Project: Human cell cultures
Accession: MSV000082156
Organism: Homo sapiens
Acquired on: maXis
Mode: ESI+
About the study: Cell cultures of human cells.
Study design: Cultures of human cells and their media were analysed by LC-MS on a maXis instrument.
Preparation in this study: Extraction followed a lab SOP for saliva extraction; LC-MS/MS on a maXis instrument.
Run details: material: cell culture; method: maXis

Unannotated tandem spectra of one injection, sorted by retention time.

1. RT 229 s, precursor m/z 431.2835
106.053[0.14] 125.105[0.14] 142.938[0.12] 177.165[0.13] 220.161[0.13] 220.891[0.09] 221.165[0.10] 227.040[0.13] 227.127[0.08] 238.182[0.07] 262.930[0.10] 273.094[0.05] 282.235[0.15] 293.158[0.07] 307.214[0.09] 318.886[0.08] 319.791[0.11] 324.830[0.02] 325.210[1.00] 326.220[0.27] 327.216[0.14] 327.683[0.03] 369.240[0.33] 369.431[0.08] 370.240[0.13] 371.246[0.11] 411.166[0.08] 424.841[0.06]

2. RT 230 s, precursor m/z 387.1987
79.025[0.01] 81.076[0.04] 95.098[0.01] 112.037[0.01] 116.021[0.01] 137.133[0.25] 137.180[0.01] 138.133[0.07] 141.090[0.01] 144.012[0.03] 148.042[0.02] 155.106[0.01] 162.019[0.02] 201.131[0.01] 216.038[0.13] 217.054[0.01] 225.037[0.01] 233.064[0.02] 234.037[0.12] 235.027[0.02] 236.001[0.01] 236.046[0.02] 250.996[0.01] 251.069[1.00] 252.071[0.15] 253.071[0.05] 290.931[0.01] 325.208[0.02] 335.355[0.01] 364.056[0.01] 387.195[0.10]

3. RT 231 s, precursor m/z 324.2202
128.067[0.10] 142.083[0.10] 183.981[0.09] 188.093[1.00] 189.092[0.09] 202.868[0.09] 279.120[0.11] 297.896[0.11] 300.835[0.07] 301.055[0.10]

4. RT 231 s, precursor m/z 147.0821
119.089[0.22] 120.091[0.08] 128.952[0.06] 147.080[1.00]

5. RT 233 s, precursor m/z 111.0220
98.507[0.17] 99.014[0.15] 99.515[0.24] 100.515[0.23] 108.521[1.00] 109.024[0.13] 109.516[0.16]

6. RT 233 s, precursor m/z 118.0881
117.934[0.20] 118.061[0.15] 118.090[1.00] 118.129[0.23]

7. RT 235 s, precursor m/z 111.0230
90.509[0.26] 90.526[0.18] 98.497[0.19] 98.513[0.40] 98.628[0.13] 99.512[1.00] 100.511[0.43] 100.600[0.06] 108.519[0.47] 109.510[0.15]

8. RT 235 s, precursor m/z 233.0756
143.121[0.39] 163.147[0.20] 178.903[0.29] 190.976[0.53] 192.923[0.28] 201.044[1.00] 202.052[0.42] 211.901[0.32] 213.924[0.23] 217.105[0.39] 219.061[0.53]

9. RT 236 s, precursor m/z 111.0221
87.006[1.00] 96.008[0.24] 97.008[0.27] 102.096[0.10] 111.021[0.53]

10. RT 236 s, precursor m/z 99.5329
97.014[1.00]

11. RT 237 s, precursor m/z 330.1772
133.102[0.03] 137.133[0.52] 137.165[0.01] 137.180[0.04] 142.943[0.05] 161.012[0.03] 170.992[0.05] 177.028[0.09] 177.126[0.02] 178.022[0.06] 183.972[0.05] 194.018[0.03] 194.048[1.00] 195.047[0.13] 196.045[0.07] 202.107[0.05] 224.137[0.04] 225.000[0.03] 228.926[0.03] 288.909[0.04] 295.238[0.04] 308.874[0.05] 310.216[0.05] 324.087[0.01] 330.177[0.10]

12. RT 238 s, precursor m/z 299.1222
136.973[0.04] 173.051[0.02] 175.145[0.01] 183.100[0.02] 187.116[0.02] 193.825[0.01] 201.047[0.26] 202.047[0.03] 219.055[0.20] 220.057[0.04] 225.887[0.03] 233.886[0.01] 241.101[0.01] 247.161[0.03] 256.905[0.02] 257.246[0.02] 257.881[0.01] 280.224[0.03] 281.117[0.02] 282.188[0.02] 299.119[1.00]

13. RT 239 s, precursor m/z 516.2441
144.096[0.14] 148.042[0.20] 154.971[0.13] 171.115[0.19] 195.140[0.30] 216.026[0.17] 234.039[0.10] 246.919[0.23] 258.952[0.18] 284.126[0.26] 305.082[0.25] 317.085[0.19] 324.087[0.13] 360.823[0.09] 380.113[1.00] 382.098[0.13] 384.898[0.16] 432.997[0.20] 436.785[0.21] 454.750[0.17] 455.431[0.18] 471.291[0.18]

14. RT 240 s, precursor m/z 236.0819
129.053[0.09] 135.051[0.05] 136.921[0.04] 145.018[0.09] 155.074[0.07] 156.994[0.08] 158.018[0.07] 161.010[0.06] 163.024[0.08] 172.976[0.05] 181.037[0.04] 193.091[0.09] 203.019[0.11] 213.926[0.07] 213.962[0.09] 220.083[0.07] 236.080[1.00]

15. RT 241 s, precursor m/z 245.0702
83.089[0.17] 99.050[0.20] 101.058[0.19] 107.948[0.12] 113.935[0.09] 137.095[0.16] 148.979[0.28] 157.091[0.19] 158.979[0.18] 160.972[0.19] 163.941[0.14] 167.079[0.19] 178.981[0.20] 180.973[0.05] 181.007[0.11] 227.132[0.15] 233.013[0.23] 236.144[0.03] 245.070[1.00]

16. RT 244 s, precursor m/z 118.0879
117.954[0.19] 118.087[1.00]

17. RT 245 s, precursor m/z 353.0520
187.114[0.11] 232.912[0.08] 233.914[0.06] 254.237[0.09] 260.934[0.10] 264.065[0.12] 271.083[0.21] 272.087[0.07] 299.274[0.11] 305.096[0.12] 323.384[0.04] 351.240[0.12] 353.051[1.00]

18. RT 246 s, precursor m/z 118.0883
77.937[0.19] 118.085[1.00]

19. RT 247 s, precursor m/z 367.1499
105.065[0.05] 121.104[0.34] 183.023[0.04] 185.055[0.05] 203.065[1.00] 203.163[0.07] 204.061[0.13] 249.970[0.05] 255.155[0.05] 261.263[0.07] 270.224[0.05] 311.051[0.08] 318.856[0.06] 331.208[0.05] 344.071[0.06] 365.157[0.03]

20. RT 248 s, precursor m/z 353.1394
155.071[1.00] 189.968[0.04] 210.903[0.18] 214.082[0.33] 216.086[0.37] 231.973[0.35] 242.078[0.08] 251.084[0.25] 255.051[0.26] 256.077[0.19] 256.970[0.25] 271.074[0.28] 273.078[0.24] 277.069[0.11] 289.110[0.43] 295.160[0.21] 297.222[0.36] 300.130[0.36] 310.813[0.11] 331.072[0.28] 353.139[0.42]

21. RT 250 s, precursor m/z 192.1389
91.051[0.13] 113.966[0.10] 119.048[0.19] 120.972[0.14] 128.955[0.10] 175.108[0.10] 192.136[1.00]

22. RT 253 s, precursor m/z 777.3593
160.090[0.08] 191.115[0.08] 246.991[0.05] 278.922[0.07] 318.829[0.07] 320.750[0.06] 339.234[0.06] 360.142[0.05] 383.230[0.06] 389.904[0.04] 427.252[0.04] 431.167[0.09] 440.027[0.01] 540.821[0.05] 562.221[0.05] 565.011[0.05] 581.992[0.06] 588.624[0.04] 645.710[0.06] 666.864[0.05] 676.772[0.06] 682.634[0.03] 694.001[0.03] 694.990[0.05] 716.644[0.07] 720.064[0.02] 721.532[0.02] 723.572[0.03] 757.761[0.05] 771.326[0.13] 774.587[0.04] 775.193[0.06] 777.348[1.00]

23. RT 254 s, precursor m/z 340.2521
144.096[0.20] 158.111[0.17] 204.123[1.00] 205.126[0.48] 237.093[0.29] 257.877[0.25] 271.914[0.34] 274.778[0.20] 301.293[0.07] 317.961[0.13] 338.346[0.07]

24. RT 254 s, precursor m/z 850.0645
120.088[0.22] 221.948[0.12] 269.190[0.16] 295.107[0.14] 312.131[0.14] 339.248[0.14] 342.911[0.18] 346.111[0.13] 350.147[0.12] 370.145[0.13] 391.937[0.16] 404.177[0.18] 404.743[0.12] 430.224[0.20] 462.196[0.17] 466.210[0.18] 474.272[0.13] 485.275[0.14] 504.232[0.14] 532.271[0.18] 548.944[0.16] 554.143[0.13] 591.264[0.17] 630.083[0.18] 702.634[0.14] 713.375[0.17] 751.445[0.15] 807.993[1.00] 808.065[0.26] 808.975[0.19] 809.029[0.12] 816.548[0.15] 832.580[0.33] 837.355[0.14] 847.065[0.25] 850.065[0.17]

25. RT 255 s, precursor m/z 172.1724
125.967[0.04] 127.073[0.07] 130.962[0.07] 137.058[0.05] 139.978[0.06] 148.975[0.15] 172.171[1.00]

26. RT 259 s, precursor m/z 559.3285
144.010[0.35] 148.052[0.26] 148.976[0.16] 173.078[0.38] 217.032[0.17] 217.102[1.00] 220.160[0.25] 222.235[0.13] 235.116[0.64] 236.123[0.30] 239.179[0.23] 252.834[0.16] 284.233[0.21] 325.209[0.78] 326.215[0.16] 326.757[0.23] 369.248[0.21] 413.228[0.13] 439.107[0.12] 443.079[0.28] 453.245[0.18] 466.305[0.35] 524.810[0.28] 546.523[0.20] 559.328[0.14]

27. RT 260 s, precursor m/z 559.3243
173.084[0.71] 180.092[0.23] 183.066[0.26] 217.118[0.41] 235.115[0.75] 244.887[0.29] 269.132[0.18] 306.201[0.19] 311.192[0.32] 325.208[1.00] 326.212[0.24] 353.759[0.19] 362.748[0.21] 369.238[0.19] 407.724[0.24] 481.881[0.27] 498.280[0.24] 498.495[0.20] 509.884[0.27] 542.327[0.13] 557.204[0.28] 559.332[0.26]

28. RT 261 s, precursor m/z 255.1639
107.086[0.17] 117.957[0.24] 125.099[0.42] 137.107[0.18] 149.135[0.21] 151.148[0.30] 154.971[0.31] 157.993[0.06] 167.141[0.28] 169.199[0.12] 177.950[0.17] 179.108[0.06] 183.919[0.28] 195.136[1.00] 195.235[0.13] 195.904[0.12] 196.138[0.29] 228.920[0.17] 231.934[0.21] 236.943[0.07] 244.936[0.19] 251.910[0.19]

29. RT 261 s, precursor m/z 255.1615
109.104[0.10] 113.973[0.11] 135.068[0.08] 139.075[0.10] 143.022[0.13] 159.120[0.11] 179.117[0.12] 191.133[0.15] 193.131[0.10] 193.157[0.11] 195.137[1.00] 195.909[0.12] 196.137[0.09] 197.157[0.12] 215.872[0.19] 215.889[0.12] 219.213[0.12] 221.030[0.10] 223.150[0.11] 228.901[0.12] 231.935[0.13] 232.906[0.22] 233.905[0.02] 235.890[0.08] 236.938[0.13] 244.914[0.10] 245.142[0.11] 255.160[0.70]

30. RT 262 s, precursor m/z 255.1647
135.972[0.09] 137.100[0.18] 165.123[0.10] 167.914[0.13] 195.064[0.04] 195.137[0.82] 195.926[0.09] 196.136[0.10] 215.892[0.14] 231.956[0.08] 233.883[0.08] 236.995[0.05] 239.154[0.07] 239.236[0.12] 248.912[0.12] 251.905[0.11] 255.161[1.00]

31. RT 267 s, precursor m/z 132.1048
86.095[1.00] 97.989[0.30] 98.956[0.38] 111.021[0.66] 113.962[0.38] 114.949[0.34] 116.967[0.31]

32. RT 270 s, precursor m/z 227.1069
116.975[0.31] 143.962[0.20] 144.963[0.22] 147.960[0.57] 148.016[0.19] 161.971[1.00] 162.969[0.28] 163.968[0.44] 173.966[0.40] 179.977[0.36] 184.981[0.34] 186.951[0.32]

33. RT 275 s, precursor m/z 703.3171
86.098[0.10] 114.093[0.17] 277.864[0.07] 356.185[0.08] 362.202[0.02] 369.689[0.05] 425.747[0.05] 473.214[0.06] 496.932[0.09] 566.824[0.06] 568.373[0.08] 580.740[0.09] 596.934[0.08] 606.806[0.04] 615.164[0.04] 615.260[0.04] 622.017[0.09] 631.167[0.09] 641.763[0.08] 644.014[0.09] 654.722[0.05] 657.747[0.07] 691.040[0.08] 703.315[1.00]

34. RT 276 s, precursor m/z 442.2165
111.045[0.22] 112.048[0.08] 143.092[0.08] 155.070[0.48] 157.072[0.04] 173.078[0.70] 198.882[0.02] 217.106[1.00] 218.103[0.06] 230.012[0.03] 240.016[0.09] 261.130[0.29] 262.148[0.05] 263.136[0.06] 272.136[0.07] 285.133[0.09] 287.012[0.06] 316.167[0.04] 323.165[0.06] 327.147[0.06] 347.162[0.04] 359.787[0.04] 370.230[0.08] 371.156[0.05] 372.166[0.08] 389.178[0.04] 389.256[0.06] 390.182[0.05] 403.319[0.04] 403.829[0.06] 405.219[0.07] 415.185[0.06] 424.199[0.10] 433.214[0.21] 434.207[0.19]

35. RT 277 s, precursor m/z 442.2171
111.041[0.23] 155.067[0.27] 173.080[0.90] 183.141[0.12] 186.122[0.33] 189.966[0.20] 208.102[0.29] 217.108[1.00] 218.103[0.10] 256.973[0.04] 261.129[0.50] 263.081[0.03] 316.147[0.17] 346.147[0.13] 359.042[0.16] 373.748[0.28] 378.992[0.21] 389.198[0.15] 392.964[0.12] 400.174[0.16] 433.207[0.53]

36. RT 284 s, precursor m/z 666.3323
129.052[0.16] 142.940[0.12] 155.072[0.43] 173.080[0.16] 217.106[0.19] 218.109[0.10] 278.213[0.12] 289.003[0.09] 307.178[0.09] 325.166[0.13] 338.161[0.10] 345.150[0.19] 359.732[0.09] 388.694[0.20] 389.177[0.12] 403.203[0.10] 424.076[0.12] 433.215[0.05] 434.774[0.10] 448.065[0.16] 500.661[0.06] 529.735[0.11] 566.263[0.20] 580.250[0.11] 605.273[0.20] 606.274[0.18] 622.019[0.41] 623.032[0.22] 624.009[0.13] 631.299[0.14] 641.638[0.07] 644.636[0.15] 649.318[0.50] 649.633[0.08] 650.326[0.34] 666.341[1.00]

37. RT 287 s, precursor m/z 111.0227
87.003[0.62] 91.007[0.71] 91.027[0.66] 97.012[1.00] 97.033[0.63] 100.012[0.57] 106.011[0.69]

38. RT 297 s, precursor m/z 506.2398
111.043[0.21] 141.960[0.20] 146.956[0.07] 155.071[0.30] 173.074[0.69] 173.136[0.05] 174.082[0.26] 216.950[0.08] 217.106[1.00] 218.114[0.33] 218.871[0.09] 232.057[0.11] 261.127[0.45] 310.136[0.23] 312.782[0.23] 323.170[0.24] 341.892[0.17] 361.982[0.15] 373.710[0.14] 380.079[0.12] 389.147[0.15] 433.201[0.48] 433.258[0.08] 463.753[0.11] 464.999[0.13] 470.216[0.19] 477.241[0.16] 487.037[0.06]

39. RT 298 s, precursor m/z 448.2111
119.088[0.04] 147.081[0.48] 148.083[0.16] 157.102[0.11] 176.995[0.03] 219.066[0.03] 237.044[0.02] 283.043[0.06] 283.071[0.05] 285.076[0.03] 291.963[0.04] 298.144[0.02] 327.243[0.02] 352.760[0.02] 359.152[0.08] 360.163[0.05] 361.147[0.02] 389.806[0.04] 393.805[0.05] 403.144[1.00] 404.151[0.30] 404.320[0.02] 404.734[0.04] 405.147[0.03] 405.739[0.02] 413.305[0.03] 416.748[0.02] 419.089[0.05] 420.390[0.03] 420.722[0.02] 420.949[0.02] 423.847[0.03] 427.889[0.04] 440.721[0.03] 445.776[0.02] 446.507[0.02]

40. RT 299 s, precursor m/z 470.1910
117.090[0.27] 197.025[0.26] 268.131[0.30] 310.798[0.35] 334.814[0.34] 364.852[0.33] 381.128[0.72] 381.151[1.00] 382.150[0.74] 386.752[0.24] 392.666[0.25] 402.999[0.24] 404.171[0.09] 408.834[0.35] 419.370[0.26] 425.137[0.20] 425.311[0.25] 434.228[0.27] 440.745[0.14] 447.889[0.18] 455.963[0.29]
